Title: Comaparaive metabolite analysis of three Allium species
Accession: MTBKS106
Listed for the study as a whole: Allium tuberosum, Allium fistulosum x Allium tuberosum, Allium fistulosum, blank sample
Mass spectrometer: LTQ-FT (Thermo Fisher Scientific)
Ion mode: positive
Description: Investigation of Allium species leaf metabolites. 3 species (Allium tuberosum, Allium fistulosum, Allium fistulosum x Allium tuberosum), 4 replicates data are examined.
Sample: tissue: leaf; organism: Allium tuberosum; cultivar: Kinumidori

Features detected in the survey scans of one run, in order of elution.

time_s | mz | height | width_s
1818 | 204.051 | 6.8e4 | 17
1820 | 303.976 | 2.1e4 | 25
1820 | 540.603 | 1.5e4 | 10
1822 | 810.934 | 4.5e4 | 90
1823 | 282.101 | 6.9e4 | 14
1825 | 515.168 | 8.8e4 | 10
1825 | 537.149 | 2.6e4 | 60
1825 | 534.052 | 1.8e4 | 14
1827 | 619.263 | 8.7e4 | 10
1827 | 396.223 | 2.3e4 | 7
1827 | 673.182 | 1.8e4 | 9
1829 | 249.206 | 3.8e4 | 59
1829 | 142.097 | 3.4e4 | 29
1829 | 376.032 | 2.4e4 | 56
1830 | 195.088 | 2.2e4 | 5
1834 | 224.012 | 8.4e4 | 15
1834 | 541.280 | 2.3e4 | 20
1835 | 163.025 | 1.0e5 | 8
1837 | 264.090 | 2.9e4 | 49
1837 | 1495.665 | 1.9e4 | 12
1837 | 1101.665 | 1.5e4 | 27
1841 | 204.051 | 5.4e4 | 31
1841 | 500.157 | 5.3e4 | 10
1841 | 104.168 | 1.5e4 | 15
1844 | 437.238 | 7.0e4 | 10
1844 | 515.157 | 4.9e4 | 10
1846 | 224.012 | 8.3e4 | 23
1846 | 532.184 | 3.6e4 | 7
1846 | 347.085 | 2.4e4 | 22
1846 | 195.088 | 1.7e4 | 19
1847 | 242.074 | 3.2e4 | 52
1851 | 223.064 | 5.0e4 | 8
1851 | 810.951 | 2.3e4 | 123
1852 | 380.036 | 1.8e4 | 26
1852 | 810.343 | 1.6e4 | 42
1854 | 236.184 | 5.7e4 | 34
1856 | 163.025 | 8.3e4 | 7
1856 | 264.090 | 2.9e4 | 20
1856 | 558.586 | 2.7e4 | 38
1856 | 539.622 | 2.0e4 | 32
1858 | 223.064 | 5.0e4 | 18
1859 | 243.072 | 3.2e4 | 15
1859 | 1103.702 | 2.5e4 | 52
1859 | 378.025 | 2.2e4 | 20
1859 | 539.614 | 1.7e4 | 14
1861 | 242.074 | 4.7e4 | 6
1861 | 541.281 | 2.3e4 | 44
1862 | 378.039 | 4.0e4 | 90
1862 | 411.113 | 2.3e4 | 11
1864 | 244.191 | 4.5e4 | 11
1864 | 204.051 | 3.1e4 | 13
1864 | 315.096 | 2.2e4 | 32
1864 | 359.742 | 2.2e4 | 27
1866 | 609.261 | 6.1e4 | 10
1866 | 558.920 | 2.6e4 | 46
1866 | 470.357 | 1.8e4 | 68
1866 | 224.186 | 1.6e4 | 18
1867 | 142.097 | 3.9e4 | 23
1869 | 327.057 | 2.8e4 | 8
1872 | 163.025 | 6.2e4 | 19
1872 | 204.051 | 2.6e4 | 19
1872 | 359.750 | 1.9e4 | 15
1872 | 608.072 | 1.8e4 | 37
1874 | 224.012 | 8.4e4 | 13
1874 | 505.099 | 2.0e4 | 78
1874 | 523.239 | 1.9e4 | 8
1874 | 578.311 | 1.8e4 | 66
1876 | 223.064 | 5.2e4 | 28
1876 | 886.498 | 2.7e4 | 42
1876 | 872.272 | 2.5e4 | 15
1877 | 886.699 | 3.2e4 | 19
1877 | 886.298 | 2.6e4 | 26
1879 | 488.157 | 2.7e4 | 12
1879 | 812.418 | 2.3e4 | 78
1879 | 609.240 | 1.8e4 | 24
1881 | 906.513 | 4.6e4 | 7
1881 | 1119.725 | 4.3e4 | 115
1881 | 266.232 | 2.9e4 | 73
1881 | 872.676 | 2.4e4 | 15
1881 | 539.615 | 2.1e4 | 29
1881 | 1139.651 | 1.9e4 | 7
1881 | 283.100 | 1.9e4 | 92
1882 | 566.169 | 9.5e4 | 9
1882 | 465.233 | 7.3e4 | 9
1882 | 469.354 | 5.5e4 | 28
1882 | 488.249 | 3.9e4 | 7
1882 | 419.191 | 2.0e4 | 12
1884 | 142.097 | 3.8e4 | 10
1884 | 249.206 | 3.6e4 | 22
1884 | 378.029 | 1.9e4 | 37
1884 | 872.040 | 1.8e4 | 21
1884 | 811.387 | 1.6e4 | 9
1884 | 283.031 | 1.5e4 | 19
1884 | 625.275 | 1.5e4 | 14
1886 | 327.058 | 4.9e4 | 12
1886 | 906.312 | 4.2e4 | 31
1886 | 561.231 | 3.8e4 | 10
1886 | 269.812 | 2.4e4 | 66
1886 | 906.914 | 1.6e4 | 16
1888 | 609.291 | 1.1e5 | 42
